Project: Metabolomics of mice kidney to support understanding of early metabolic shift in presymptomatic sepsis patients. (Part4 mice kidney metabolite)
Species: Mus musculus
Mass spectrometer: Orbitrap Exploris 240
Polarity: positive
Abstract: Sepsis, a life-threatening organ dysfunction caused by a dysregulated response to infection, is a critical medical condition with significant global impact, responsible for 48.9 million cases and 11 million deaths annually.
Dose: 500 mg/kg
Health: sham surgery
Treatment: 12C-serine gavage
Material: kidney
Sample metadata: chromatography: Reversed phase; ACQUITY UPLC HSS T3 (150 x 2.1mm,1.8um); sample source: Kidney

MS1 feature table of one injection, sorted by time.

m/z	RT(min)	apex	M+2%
522.625	7.03	5.1e5	-
317.125	7.03	4.6e5	-
659.838	7.03	4.3e5	-
797.412	7.03	3.1e5	-
662.824	7.04	1.8e6	-
625.896	7.04	1.8e6	-
563.810	7.04	8.6e5	-
364.223	7.04	7.5e5	-
522.793	7.04	6.7e5	-
747.620	7.04	6.6e5	-
445.288	7.04	6.3e5	-
801.411	7.04	5.9e5	-
749.645	7.04	5.5e5	-
789.181	7.04	3.8e5	-
441.308	7.04	3.8e5	-
749.397	7.04	3.5e5	-
736.864	7.04	3.4e5	-
800.405	7.04	3.2e5	-
787.441	7.05	2.0e6	-
630.153	7.05	1.7e6	-
629.953	7.05	1.7e6	-
665.695	7.05	1.7e6	-
376.225	7.05	1.6e6	-
629.753	7.05	1.2e6	-
786.938	7.05	1.1e6	-
187.090	7.05	1.1e6	-
630.354	7.05	1.0e6	-
299.140	7.05	8.2e5	-
763.070	7.05	7.8e5	-
808.478	7.05	6.9e5	-
808.728	7.05	6.3e5	-
398.209	7.05	5.1e5	-
646.984	7.05	4.9e5	-
630.555	7.05	4.9e5	-
525.129	7.05	4.7e5	-
183.102	7.05	2.2e5	-
741.412	7.06	1.4e6	-
967.518	7.06	1.3e6	-
741.663	7.06	1.1e6	-
774.216	7.06	1.0e6	-
967.267	7.06	9.7e5	-
774.015	7.06	9.6e5	-
203.121	7.06	9.5e5	-
774.417	7.06	7.1e5	-
968.020	7.06	6.4e5	-
774.618	7.06	4.5e5	-
790.109	7.06	3.0e5	-
467.302	7.07	8.2e5	-
673.089	7.07	3.7e5	-
378.239	7.07	3.3e5	-
683.215	7.08	1.8e6	-
864.878	7.08	1.8e6	-
683.047	7.08	1.8e6	-
819.455	7.08	1.7e6	-
819.856	7.08	1.4e6	-
683.549	7.08	1.1e6	-
618.345	7.08	1.1e6	-
820.056	7.08	9.3e5	-
618.200	7.08	8.5e5	-
407.229	7.08	6.1e5	-
325.222	7.08	6.0e5	-
729.724	7.08	5.9e5	-
782.105	7.08	5.5e5	-
683.890	7.08	5.5e5	-
708.361	7.08	4.8e5	-
676.882	7.08	2.6e5	-
865.880	7.09	1.8e6	-
768.970	7.09	1.8e6	-
705.308	7.09	1.4e6	-
616.388	7.09	1.3e6	-
845.764	7.09	1.1e6	-
705.223	7.09	1.0e6	-
489.315	7.09	9.4e5	-
705.142	7.09	9.4e5	-
705.058	7.09	8.4e5	-
506.830	7.09	8.3e5	-
789.851	7.09	7.5e5	-
756.425	7.09	7.4e5	-
723.736	7.09	6.8e5	-
856.454	7.09	6.7e5	-
845.665	7.09	6.5e5	-
781.941	7.09	5.8e5	-
868.082	7.09	5.6e5	-
819.254	7.09	5.5e5	-
880.469	7.09	5.5e5	-
762.410	7.09	5.2e5	-
789.650	7.09	4.6e5	-
706.388	7.09	4.3e5	-
782.444	7.09	3.8e5	-
698.413	7.09	2.8e5	-
846.067	7.10	2.0e6	-
769.426	7.10	2.0e6	-
846.166	7.10	1.9e6	-
771.946	7.10	1.5e6	-
769.515	7.10	1.1e6	-
939.851	7.10	1.1e6	-
471.258	7.10	1.1e6	-
834.434	7.10	1.1e6	-
939.742	7.10	9.6e5	-
939.961	7.10	8.9e5	-
670.381	7.10	8.0e5	-
804.795	7.10	7.1e5	-
804.681	7.10	6.9e5	-
846.465	7.10	6.8e5	-
660.171	7.10	6.6e5	-
824.713	7.11	1.7e6	-
777.219	7.11	1.1e6	-
819.963	7.11	1.1e6	-
834.693	7.11	1.0e6	-
820.214	7.11	9.5e5	-
656.372	7.11	9.2e5	-
726.434	7.11	7.1e5	-
620.009	7.11	7.0e5	-
656.172	7.11	6.9e5	-
804.572	7.11	6.1e5	-
748.383	7.11	5.8e5	-
781.169	7.11	5.2e5	-
784.690	7.11	4.2e5	-
684.381	7.11	3.7e5	-
770.610	7.11	3.6e5	-
517.396	7.13	2.1e6	-
971.022	7.13	2.0e6	-
241.204	7.13	1.9e6	-
698.908	7.13	1.9e6	-
970.770	7.13	1.9e6	-
777.019	7.13	1.5e6	-
146.117	7.13	1.4e6	-
796.109	7.13	1.4e6	-
776.818	7.13	1.3e6	-
466.274	7.13	1.2e6	-
784.939	7.13	9.3e5	-
86.096	7.13	8.8e5	-
776.618	7.13	8.0e5	-
971.521	7.13	6.7e5	-
781.044	7.13	5.8e5	-
783.403	7.13	4.8e5	-
781.424	7.13	4.5e5	-
712.377	7.13	3.2e5	-
639.210	7.14	1.8e6	-
639.354	7.14	1.6e6	-
529.300	7.14	1.5e6	-
845.918	7.14	1.5e6	-
639.496	7.14	1.4e6	-
564.281	7.14	1.2e6	-
754.730	7.14	1.2e6	-
691.389	7.14	9.9e5	-
806.619	7.14	9.8e5	-
639.640	7.14	9.4e5	-
749.574	7.14	7.4e5	-
533.341	7.14	6.4e5	-
780.795	7.14	5.6e5	-
913.495	7.14	5.0e5	-
694.373	7.14	4.3e5	-
227.175	7.14	3.1e5	-
159.065	7.15	2.1e6	-
740.840	7.15	9.1e5	-
691.245	7.15	7.0e5	-
806.787	7.15	5.9e5	-
229.143	7.15	5.9e5	-
897.493	7.15	4.8e5	-
748.248	7.15	4.8e5	-
697.899	7.16	2.0e6	-
750.184	7.16	2.0e6	-
698.149	7.16	1.8e6	-
844.333	7.16	1.6e6	-
819.265	7.16	1.6e6	-
843.956	7.16	1.5e6	-
688.872	7.16	1.3e6	-
859.961	7.16	1.3e6	-
819.466	7.16	1.2e6	-
740.413	7.16	1.2e6	-
690.569	7.16	1.0e6	-
863.811	7.16	9.3e5	-
690.770	7.16	9.3e5	-
765.414	7.16	8.8e5	102
229.227	7.16	8.7e5	-
753.072	7.16	8.4e5	-
740.553	7.16	8.2e5	-
863.978	7.16	8.2e5	-
614.243	7.16	8.1e5	-
614.426	7.16	7.9e5	-
860.712	7.16	7.6e5	-
716.611	7.16	7.4e5	-
626.066	7.16	6.1e5	-
756.509	7.16	5.3e5	-
740.271	7.16	5.0e5	-
753.184	7.16	4.7e5	-
768.855	7.16	4.0e5	-
675.266	7.17	2.1e6	-
860.337	7.17	1.7e6	-
750.851	7.17	1.6e6	-
688.771	7.17	1.4e6	-
860.086	7.17	1.3e6	-
675.867	7.17	1.2e6	-
625.884	7.17	1.2e6	-
767.300	7.17	9.7e5	-
843.828	7.17	8.2e5	-
614.061	7.17	7.8e5	-
690.669	7.17	7.6e5	-
767.189	7.17	7.3e5	-
